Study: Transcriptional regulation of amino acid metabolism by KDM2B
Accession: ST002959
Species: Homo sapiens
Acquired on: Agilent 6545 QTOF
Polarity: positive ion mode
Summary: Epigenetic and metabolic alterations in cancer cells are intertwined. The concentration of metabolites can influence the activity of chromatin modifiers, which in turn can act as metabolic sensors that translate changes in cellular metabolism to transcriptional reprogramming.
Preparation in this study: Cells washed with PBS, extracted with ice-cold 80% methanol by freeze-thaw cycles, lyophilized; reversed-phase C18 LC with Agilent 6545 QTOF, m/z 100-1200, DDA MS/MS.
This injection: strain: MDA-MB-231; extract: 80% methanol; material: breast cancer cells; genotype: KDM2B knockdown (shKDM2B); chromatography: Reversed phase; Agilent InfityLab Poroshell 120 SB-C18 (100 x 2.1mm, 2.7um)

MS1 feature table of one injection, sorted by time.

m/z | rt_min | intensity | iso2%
352.223 | 14.86 | 3.8e5 | -
335.195 | 14.86 | 3.6e5 | -
142.159 | 14.86 | 1.6e5 | -
483.143 | 14.87 | 1.3e6 | -
287.221 | 14.87 | 5.4e5 | -
276.216 | 14.87 | 4.1e5 | -
262.237 | 14.87 | 2.3e5 | -
273.205 | 14.87 | 2.3e5 | -
259.190 | 14.87 | 2.2e5 | -
269.258 | 14.88 | 4.4e5 | -
324.216 | 14.88 | 1.6e5 | -
322.200 | 14.89 | 1.8e5 | -
297.241 | 14.90 | 3.2e5 | -
291.195 | 14.93 | 3.2e5 | -
130.987 | 14.93 | 1.9e5 | -
354.284 | 14.95 | 4.3e5 | -
253.216 | 14.95 | 1.9e5 | -
421.127 | 14.97 | 4.1e5 | -
272.221 | 14.97 | 2.1e5 | -
240.232 | 14.98 | 4.1e5 | -
274.273 | 14.98 | 2.3e5 | -
277.179 | 15.00 | 1.6e6 | -
161.096 | 15.00 | 1.4e6 | -
203.106 | 15.00 | 9.7e5 | -
294.205 | 15.00 | 8.3e5 | -
221.117 | 15.00 | 7.5e5 | -
322.237 | 15.00 | 3.5e5 | -
117.102 | 15.00 | 3.3e5 | -
238.143 | 15.00 | 2.2e5 | -
256.299 | 15.00 | 1.7e5 | -
293.174 | 15.01 | 3.1e5 | -
133.079 | 15.02 | 1.2e6 | -
239.211 | 15.02 | 1.2e6 | -
372.134 | 15.02 | 1.2e6 | -
344.104 | 15.02 | 1.1e6 | -
313.236 | 15.02 | 4.9e5 | -
269.210 | 15.02 | 4.2e5 | -
400.167 | 15.02 | 2.7e5 | -
302.304 | 15.03 | 1.2e6 | -
295.226 | 15.03 | 4.1e5 | -
283.274 | 15.03 | 3.9e5 | -
358.294 | 15.03 | 1.9e5 | -
186.185 | 15.04 | 1.5e6 | -
270.242 | 15.07 | 5.1e5 | -
305.173 | 15.08 | 7.5e5 | -
322.200 | 15.08 | 4.3e5 | -
404.264 | 15.08 | 4.0e5 | -
350.231 | 15.08 | 1.7e5 | -
498.304 | 15.08 | 1.6e5 | -
234.161 | 15.09 | 8.9e5 | -
274.237 | 15.09 | 2.6e5 | -
329.152 | 15.09 | 2.2e5 | -
310.236 | 15.10 | 2.7e5 | -
336.104 | 15.10 | 2.5e5 | -
366.263 | 15.10 | 2.2e5 | -
363.146 | 15.10 | 2.2e5 | -
301.177 | 15.11 | 1.1e6 | -
167.070 | 15.11 | 1.0e6 | -
365.140 | 15.11 | 5.4e5 | -
620.362 | 15.11 | 3.7e5 | -
379.119 | 15.11 | 3.6e5 | -
104.075 | 15.12 | 2.9e5 | -
485.123 | 15.12 | 2.2e5 | -
281.247 | 15.12 | 1.8e5 | -
269.258 | 15.14 | 1.5e6 | -
223.063 | 15.14 | 6.9e5 | -
333.118 | 15.14 | 1.7e5 | -
362.252 | 15.15 | 4.5e5 | -
345.226 | 15.15 | 4.2e5 | -
343.153 | 15.15 | 2.0e5 | -
483.143 | 15.15 | 1.8e5 | -
221.153 | 15.16 | 1.6e5 | -
318.299 | 15.17 | 7.6e5 | -
227.200 | 15.17 | 4.0e5 | -
285.241 | 15.17 | 1.6e5 | -
114.091 | 15.18 | 2.9e5 | -
286.236 | 15.18 | 2.4e5 | -
332.119 | 15.19 | 7.8e5 | -
449.099 | 15.19 | 3.8e5 | -
472.175 | 15.19 | 3.5e5 | -
527.042 | 15.19 | 2.9e5 | -
853.225 | 15.19 | 1.8e5 | -
270.242 | 15.19 | 1.8e5 | -
288.252 | 15.22 | 2.2e5 | -
225.184 | 15.24 | 4.5e5 | -
262.201 | 15.24 | 2.1e5 | -
144.065 | 15.25 | 1.8e5 | -
330.263 | 15.26 | 5.5e5 | -
299.258 | 15.26 | 1.8e5 | -
267.195 | 15.27 | 3.2e5 | -
374.340 | 15.27 | 2.9e5 | -
285.205 | 15.27 | 2.6e5 | -
272.258 | 15.27 | 1.9e5 | -
197.189 | 15.27 | 1.6e5 | -
301.188 | 15.29 | 1.4e6 | -
352.295 | 15.29 | 1.1e6 | -
366.274 | 15.29 | 7.9e5 | -
163.111 | 15.29 | 7.3e5 | -
379.131 | 15.29 | 6.0e5 | -
302.232 | 15.29 | 2.5e5 | -
363.158 | 15.29 | 2.2e5 | -
315.092 | 15.29 | 2.1e5 | -
317.267 | 15.29 | 2.0e5 | -
297.289 | 15.30 | 8.9e5 | -
291.195 | 15.31 | 1.1e6 | -
221.117 | 15.31 | 9.6e5 | -
191.085 | 15.31 | 8.0e5 | -
536.477 | 15.31 | 7.8e5 | -
147.044 | 15.31 | 3.4e5 | -
203.106 | 15.31 | 1.9e5 | -
240.214 | 15.31 | 1.6e5 | -
329.315 | 15.31 | 1.6e5 | -
515.550 | 15.32 | 4.9e5 | -
193.158 | 15.32 | 3.0e5 | -
294.242 | 15.32 | 3.0e5 | -
274.273 | 15.32 | 2.5e5 | -
506.456 | 15.32 | 1.6e5 | -
273.206 | 15.33 | 6.6e5 | -
276.216 | 15.33 | 2.9e5 | -
288.195 | 15.34 | 2.3e5 | -
216.195 | 15.34 | 1.9e5 | -
282.205 | 15.35 | 2.6e5 | -
297.082 | 15.37 | 7.4e5 | -
284.294 | 15.37 | 3.5e5 | -
411.122 | 15.37 | 2.9e5 | -
162.989 | 15.38 | 6.8e5 | -
482.368 | 15.38 | 6.0e5 | -
256.263 | 15.40 | 6.6e5 | -
271.226 | 15.41 | 1.5e6 | -
257.210 | 15.41 | 1.3e6 | -
274.237 | 15.41 | 5.3e5 | -
302.268 | 15.41 | 3.0e5 | -
300.289 | 15.41 | 2.3e5 | -
143.070 | 15.41 | 1.7e5 | -
498.269 | 15.43 | 1.1e6 | 5
343.153 | 15.43 | 9.3e5 | -
360.179 | 15.44 | 1.2e6 | -
163.075 | 15.44 | 1.0e6 | -
458.180 | 15.44 | 8.9e5 | -
388.210 | 15.44 | 3.4e5 | -
114.055 | 15.44 | 2.3e5 | -
284.221 | 15.44 | 1.6e5 | -
298.081 | 15.45 | 1.6e5 | -
297.289 | 15.46 | 1.3e6 | -
311.305 | 15.47 | 5.9e5 | -
450.319 | 15.47 | 1.6e5 | -
290.232 | 15.48 | 5.5e5 | -
301.236 | 15.48 | 4.1e5 | -
362.289 | 15.48 | 2.7e5 | -
327.252 | 15.48 | 2.3e5 | -
221.153 | 15.49 | 8.9e5 | -
287.221 | 15.49 | 2.6e5 | -
447.281 | 15.49 | 2.0e5 | -
346.257 | 15.49 | 1.8e5 | -
281.247 | 15.51 | 1.7e5 | -
288.253 | 15.52 | 1.2e6 | -
443.111 | 15.52 | 3.8e5 | -
452.320 | 15.52 | 2.4e5 | -
497.159 | 15.52 | 2.3e5 | -
133.079 | 15.53 | 9.1e5 | -
426.320 | 15.53 | 4.7e5 | -
209.153 | 15.54 | 3.7e5 | -
215.182 | 15.54 | 3.4e5 | -
417.347 | 15.55 | 2.1e5 | -
245.193 | 15.55 | 1.8e5 | -
431.384 | 15.56 | 8.2e5 | -
471.107 | 15.56 | 3.9e5 | -
269.210 | 15.56 | 3.7e5 | -
114.091 | 15.56 | 2.4e5 | -
343.192 | 15.56 | 1.9e5 | -
243.194 | 15.58 | 6.2e5 | -
314.268 | 15.58 | 1.8e5 | -
375.218 | 15.59 | 5.2e5 | 11
241.226 | 15.60 | 5.3e5 | -
286.236 | 15.61 | 6.4e5 | -
301.140 | 15.61 | 3.7e5 | -
150.026 | 15.61 | 3.1e5 | -
352.248 | 15.61 | 3.1e5 | -
315.252 | 15.61 | 2.4e5 | -
325.320 | 15.62 | 7.3e5 | -
323.232 | 15.62 | 3.7e5 | -
290.231 | 15.62 | 1.8e5 | -
362.253 | 15.62 | 1.7e5 | -
205.085 | 15.63 | 1.1e6 | -
330.169 | 15.63 | 1.0e6 | -
386.232 | 15.63 | 3.1e5 | -
117.091 | 15.63 | 3.0e5 | -
316.283 | 15.63 | 2.0e5 | -
335.124 | 15.65 | 2.3e5 | -
334.294 | 15.65 | 1.7e5 | -
284.294 | 15.66 | 3.2e5 | -
329.182 | 15.68 | 1.4e6 | -
306.193 | 15.68 | 6.5e5 | -
407.126 | 15.68 | 5.6e5 | -
264.195 | 15.68 | 3.6e5 | -
380.242 | 15.68 | 2.3e5 | -
251.138 | 15.68 | 1.9e5 | -
286.273 | 15.69 | 4.0e5 | -
548.206 | 15.69 | 2.2e5 | -
281.247 | 15.69 | 2.1e5 | -
